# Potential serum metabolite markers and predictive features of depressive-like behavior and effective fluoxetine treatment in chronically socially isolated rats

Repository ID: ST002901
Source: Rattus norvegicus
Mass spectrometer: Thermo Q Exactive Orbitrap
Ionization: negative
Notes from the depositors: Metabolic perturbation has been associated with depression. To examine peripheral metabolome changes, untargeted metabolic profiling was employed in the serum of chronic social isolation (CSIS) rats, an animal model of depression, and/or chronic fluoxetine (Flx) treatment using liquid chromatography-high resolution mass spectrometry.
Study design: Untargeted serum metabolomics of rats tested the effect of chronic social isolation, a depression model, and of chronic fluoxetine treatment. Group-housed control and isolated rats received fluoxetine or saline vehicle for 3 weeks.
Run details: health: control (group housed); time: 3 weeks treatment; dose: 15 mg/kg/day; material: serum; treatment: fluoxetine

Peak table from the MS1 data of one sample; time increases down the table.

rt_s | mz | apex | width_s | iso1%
1205 | 348.9401 | 4.0e4 | 33 | -
1205 | 174.9503 | 3.8e4 | 40 | -
1205 | 174.9490 | 3.6e4 | 23 | -
1205 | 128.0462 | 2.9e4 | 476 | -
1205 | 191.9471 | 2.8e4 | 46 | -
1205 | 174.9644 | 2.7e4 | 33 | -
1205 | 330.9959 | 2.5e4 | 76 | -
1205 | 130.9668 | 2.3e4 | 30 | -
1205 | 143.0724 | 2.1e4 | 628 | -
1205 | 372.9015 | 1.8e4 | 33 | -
1205 | 416.9277 | 1.7e4 | 40 | -
1205 | 310.9311 | 1.7e4 | 46 | -
1205 | 182.9466 | 1.4e4 | 13 | -
1205 | 193.8778 | 1.1e4 | 40 | -
1205 | 150.9551 | 1.1e4 | 20 | -
1205 | 130.8764 | 1.1e4 | 33 | -
1205 | 177.9531 | 1.0e4 | 23 | -
1209 | 304.9140 | 1.3e5 | 23 | -
1209 | 118.9676 | 1.0e5 | 33 | -
1209 | 90.0196 | 4.8e4 | 489 | -
1209 | 164.9282 | 4.5e4 | 46 | -
1209 | 176.9530 | 3.1e4 | 40 | -
1209 | 392.9666 | 1.8e4 | 23 | -
1209 | 80.9752 | 1.6e4 | 327 | -
1209 | 208.9540 | 1.4e4 | 69 | -
1209 | 135.0771 | 1.4e4 | 568 | -
1209 | 197.0228 | 1.3e4 | 126 | -
1209 | 388.8738 | 1.2e4 | 40 | -
1209 | 318.9293 | 1.2e4 | 26 | -
1209 | 386.8943 | 1.1e4 | 16 | -
1209 | 484.9149 | 9.7e3 | 26 | -
1209 | 434.8717 | 8.9e3 | 26 | -
1209 | 222.9756 | 8.5e3 | 46 | -
1209 | 118.0061 | 8.4e3 | 291 | -
1209 | 172.9776 | 8.4e3 | 23 | -
1212 | 318.9069 | 1.7e4 | 46 | -
1212 | 166.9253 | 1.6e4 | 56 | -
1212 | 235.9727 | 1.2e4 | 43 | -
1215 | 174.9686 | 1.4e4 | 27 | -
1215 | 219.9861 | 1.4e4 | 50 | -
1218 | 101.0255 | 2.0e5 | 33 | -
1218 | 121.0308 | 1.1e5 | 950 | 10
1218 | 174.9653 | 2.6e4 | 33 | -
1218 | 77.0157 | 1.7e4 | 33 | -
1218 | 182.8974 | 1.3e4 | 36 | -
1218 | 89.0427 | 1.2e4 | 36 | -
1218 | 460.9540 | 1.1e4 | 30 | -
1222 | 89.0341 | 4.1e4 | 27 | -
1225 | 452.9223 | 1.2e4 | 92 | -
1228 | 129.0206 | 2.2e4 | 40 | -
1232 | 89.0477 | 6.3e4 | 20 | -
1235 | 130.8763 | 9.4e3 | 56 | -
1235 | 94.0056 | 9.1e3 | 60 | -
1238 | 78.9192 | 1.0e4 | 168 | -
1242 | 71.0139 | 7.2e4 | 43 | -
1242 | 89.0468 | 4.9e4 | 13 | -
1242 | 398.9831 | 1.0e4 | 73 | -
1242 | 100.9345 | 8.8e3 | 36 | -
1242 | 245.8746 | 8.7e3 | 142 | -
1245 | 116.9085 | 2.4e5 | 69 | -
1245 | 91.0293 | 2.1e5 | 56 | -
1245 | 89.0026 | 6.8e4 | 83 | -
1245 | 89.0343 | 3.3e4 | 23 | -
1245 | 89.0137 | 2.6e4 | 50 | -
1245 | 77.0156 | 1.4e4 | 26 | -
1248 | 185.0130 | 9.7e3 | 119 | -
1252 | 128.9342 | 2.7e5 | 20 | -
1258 | 160.8430 | 3.9e5 | 109 | -
1258 | 75.0090 | 3.8e5 | 93 | -
1258 | 129.0570 | 3.5e5 | 30 | -
1258 | 118.9054 | 2.5e5 | 36 | -
1258 | 101.0254 | 2.0e5 | 46 | -
1258 | 192.9334 | 1.3e4 | 142 | -
1265 | 162.8401 | 3.8e5 | 116 | -
1265 | 89.0473 | 6.3e4 | 46 | -
1268 | 129.0570 | 3.2e5 | 20 | -
1271 | 269.0255 | 1.1e4 | 73 | -
1278 | 118.9054 | 2.3e5 | 23 | -
1281 | 77.0157 | 1.5e4 | 30 | -
1285 | 89.0342 | 4.3e4 | 20 | -
1285 | 89.0156 | 3.0e4 | 96 | -
1285 | 337.0129 | 9.0e3 | 109 | -
1288 | 129.0205 | 1.7e4 | 20 | -
1291 | 89.0026 | 5.8e4 | 56 | -
1291 | 77.0155 | 1.4e4 | 13 | -
1291 | 89.0424 | 1.2e4 | 20 | -
1298 | 75.0090 | 3.8e5 | 33 | -
1298 | 101.0254 | 1.7e5 | 40 | -
1301 | 126.9372 | 5.2e5 | 129 | -
1301 | 160.8430 | 4.4e5 | 13 | 3
1301 | 116.9085 | 2.7e5 | 60 | -
1301 | 71.0139 | 7.5e4 | 305 | -
1301 | 90.0195 | 5.1e4 | 284 | -
1301 | 187.0427 | 2.6e4 | 93 | -
1301 | 384.9352 | 1.4e4 | 66 | -
1301 | 121.0723 | 1.1e4 | 149 | -
1305 | 90.0255 | 9.7e3 | 70 | -
1308 | 75.0090 | 3.5e5 | 10 | -
1308 | 89.0338 | 4.6e4 | 23 | -
1308 | 77.0156 | 1.3e4 | 13 | -
